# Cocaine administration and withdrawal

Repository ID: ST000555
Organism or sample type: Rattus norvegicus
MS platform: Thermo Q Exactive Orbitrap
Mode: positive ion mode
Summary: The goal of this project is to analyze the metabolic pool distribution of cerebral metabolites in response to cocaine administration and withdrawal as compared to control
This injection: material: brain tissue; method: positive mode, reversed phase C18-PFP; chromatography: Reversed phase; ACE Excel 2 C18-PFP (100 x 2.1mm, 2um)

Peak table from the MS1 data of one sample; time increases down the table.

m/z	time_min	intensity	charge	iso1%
490.7	2.90	1.0e5	1	28
244.1	2.90	9.2e6	1	14
246.0	2.90	9.0e6	1	9
818.5	2.90	1.0e6	1	7
655.0	2.90	6.7e5	-	-
545.9	2.90	2.5e5	-	-
488.6	2.90	2.0e5	1	35
675.8	2.91	1.8e5	1	13
441.8	2.91	1.3e5	1	25
701.9	2.91	1.1e5	-	-
439.8	2.91	1.1e5	-	-
440.8	2.91	1.1e5	-	-
197.1	2.92	2.4e5	-	-
817.8	2.92	1.6e5	-	-
198.1	2.92	1.2e5	-	-
196.0	2.92	3.4e5	-	-
642.0	2.92	2.7e5	-	-
855.5	2.92	1.3e5	1	31
513.8	2.92	1.1e5	-	-
702.4	2.94	1.2e6	-	-
877.6	2.94	7.4e5	-	-
585.5	2.94	2.4e5	-	-
432.2	2.94	4.0e5	1	21
599.5	2.95	1.3e6	-	-
798.6	2.95	3.2e5	-	-
479.8	2.95	1.7e5	-	-
799.0	2.96	5.2e5	1	8
638.4	2.96	2.4e5	1	41
95.9	2.97	2.6e5	-	-
682.9	2.98	3.8e5	-	-
910.3	2.98	1.7e5	-	-
546.5	2.98	1.4e5	-	-
758.1	2.98	1.1e5	1	52
683.3	2.98	2.2e5	-	-
794.0	2.99	3.3e5	-	-
596.1	3.00	8.6e5	-	-
214.1	3.00	2.1e5	1	21
477.0	3.00	1.2e5	-	-
794.6	3.00	1.5e5	-	-
95.6	3.01	1.7e5	-	-
729.0	3.01	1.4e5	-	-
679.3	3.02	2.4e5	-	-
558.2	3.02	1.3e5	-	-
543.7	3.02	1.1e5	-	-
754.5	3.02	5.6e5	-	-
603.8	3.02	3.2e5	1	10
753.8	3.02	1.4e5	-	-
740.1	3.02	1.2e5	1	25
767.6	3.04	4.1e5	-	-
959.4	3.04	1.8e5	-	-
639.8	3.04	1.6e5	-	-
765.2	3.04	1.1e5	1	47
771.0	3.04	5.4e5	-	-
958.9	3.04	2.2e5	-	-
736.1	3.05	1.8e5	-	-
742.0	3.06	1.0e5	-	-
476.3	3.07	3.7e5	1	20
96.0	3.07	2.5e5	-	-
736.7	3.07	1.8e5	-	-
761.5	3.09	8.3e5	1	7
609.4	3.09	3.7e5	1	9
813.4	3.09	3.6e5	1	38
160.2	3.09	6.8e5	1	15
376.1	3.09	2.6e5	1	24
139.2	3.10	6.0e5	1	10
760.9	3.10	2.2e5	-	-
170.9	3.10	1.7e5	-	-
732.6	3.10	1.5e5	-	-
239.2	3.10	2.1e5	1	14
267.1	3.10	1.7e5	1	25
234.1	3.11	2.9e6	1	11
217.1	3.11	1.8e6	1	12
454.9	3.11	1.4e5	1	28
448.9	3.11	1.0e5	-	-
758.1	3.12	6.4e5	1	8
662.6	3.12	2.8e5	1	18
449.6	3.12	2.4e5	-	-
811.2	3.12	1.4e5	-	-
757.7	3.13	5.6e5	-	-
606.5	3.13	2.2e5	-	-
684.3	3.13	1.6e5	1	53
752.0	3.13	1.2e5	-	-
894.9	3.14	2.0e5	-	-
716.2	3.15	2.2e5	-	-
720.1	3.15	1.1e5	-	-
520.3	3.17	3.5e5	1	23
721.9	3.19	2.9e5	1	9
902.1	3.19	2.5e5	1	7
763.1	3.20	1.3e5	-	-
719.1	3.22	2.5e5	-	-
898.6	3.22	2.0e5	-	-
898.0	3.23	1.1e5	-	-
186.1	3.24	1.3e5	-	-
95.7	3.26	1.7e5	-	-
741.1	3.26	2.9e5	1	24
564.3	3.28	2.7e5	1	26
798.5	3.28	1.1e5	-	-
151.2	3.30	1.7e6	1	17
150.2	3.31	1.7e5	-	-
197.1	3.33	1.3e5	-	-
608.3	3.37	1.9e5	1	35
313.2	3.37	1.3e5	-	-
817.1	3.38	1.3e5	1	30
96.1	3.39	3.9e5	-	-
469.9	3.41	5.6e5	1	22
453.4	3.41	3.3e5	1	29
475.4	3.41	1.6e5	1	33
166.2	3.44	1.0e5	-	-
199.0	3.45	2.2e6	1	17
182.2	3.45	2.2e6	1	15
377.6	3.45	6.4e5	1	30
596.9	3.45	2.3e5	1	59
204.1	3.45	1.9e5	-	-
652.3	3.45	1.3e5	1	47
181.2	3.46	7.8e6	-	-
198.0	3.46	7.1e6	-	-
360.7	3.46	8.1e5	1	38
382.9	3.46	2.7e5	-	-
383.9	3.46	1.8e5	1	29
737.7	3.46	1.4e5	-	-
180.3	3.46	1.3e6	-	-
203.1	3.46	6.5e5	-	-
135.2	3.46	3.5e5	-	-
594.9	3.46	2.4e5	-	-
596.0	3.46	2.1e5	-	-
445.9	3.46	1.2e5	-	-
136.2	3.46	1.0e5	-	-
179.3	3.46	1.0e5	-	-
197.3	3.47	1.0e6	-	-
594.0	3.47	2.2e5	-	-
849.9	3.47	1.6e5	-	-
376.4	3.47	1.3e5	-	-
255.2	3.47	1.1e5	-	-
250.0	3.48	1.1e5	-	-
357.2	3.52	2.4e5	-	-
186.1	3.53	1.8e5	-	-
389.3	3.53	1.2e5	-	-
204.1	3.56	1.2e5	-	-
95.4	3.58	1.1e5	-	-
379.3	3.59	2.7e5	-	-
145.2	3.61	1.1e5	-	-
401.3	3.65	3.4e5	1	30
280.3	3.66	2.0e5	1	26
95.8	3.67	1.8e5	-	-
168.1	3.68	2.0e5	-	-
151.2	3.69	1.3e6	1	12
167.0	3.69	6.7e5	-	-
300.0	3.69	3.4e5	1	26
172.2	3.69	2.0e5	-	-
150.2	3.69	5.6e6	-	-
299.0	3.69	6.7e5	-	-
181.9	3.69	5.6e5	-	-
298.2	3.69	2.5e5	-	-
182.9	3.69	1.5e5	-	-
429.9	3.69	1.3e5	-	-
476.1	3.69	1.2e5	-	-
415.4	3.69	1.1e5	-	-
149.3	3.70	3.7e5	-	-
166.4	3.70	1.6e5	-	-
423.4	3.71	2.6e5	-	-
916.9	3.72	1.9e5	-	-
180.1	3.73	7.5e5	-	-
163.2	3.73	2.1e5	-	-
185.2	3.73	1.2e5	-	-
445.2	3.76	1.7e5	-	-
848.9	3.77	1.2e5	-	-
243.1	3.78	2.7e5	1	22
171.2	3.78	1.9e6	1	11
340.9	3.78	1.6e5	1	26
467.5	3.81	3.5e5	1	9
319.0	3.85	7.7e5	-	-
352.1	3.85	1.2e5	1	17
603.0	3.85	5.3e5	-	-
301.2	3.85	4.9e5	-	-
604.0	3.85	4.0e5	1	63
302.2	3.85	3.7e5	-	-
320.0	3.85	3.6e5	1	27
489.4	3.85	2.5e5	-	-
300.3	3.85	1.7e5	-	-
602.0	3.85	1.5e5	-	-
303.2	3.85	1.3e5	1	31
625.0	3.85	1.1e5	-	-
324.3	3.85	1.1e5	-	-
195.9	3.86	3.1e5	-	-
318.3	3.86	2.4e5	-	-
95.6	3.87	1.7e5	-	-
147.1	3.89	1.2e5	-	-
511.6	3.90	3.0e5	-	-
212.0	3.91	2.0e5	-	-
533.4	3.95	2.7e5	-	-
220.0	3.95	1.5e5	1	22
366.3	3.98	9.7e5	1	23
555.5	3.98	2.8e5	-	-
577.5	4.02	2.7e5	1	15
600.1	4.05	1.1e5	-	-
599.5	4.06	2.0e5	-	-
211.2	4.07	1.1e5	-	-
212.0	4.08	6.0e5	-	-
139.2	4.08	2.9e5	1	11
195.2	4.08	2.3e5	-	-
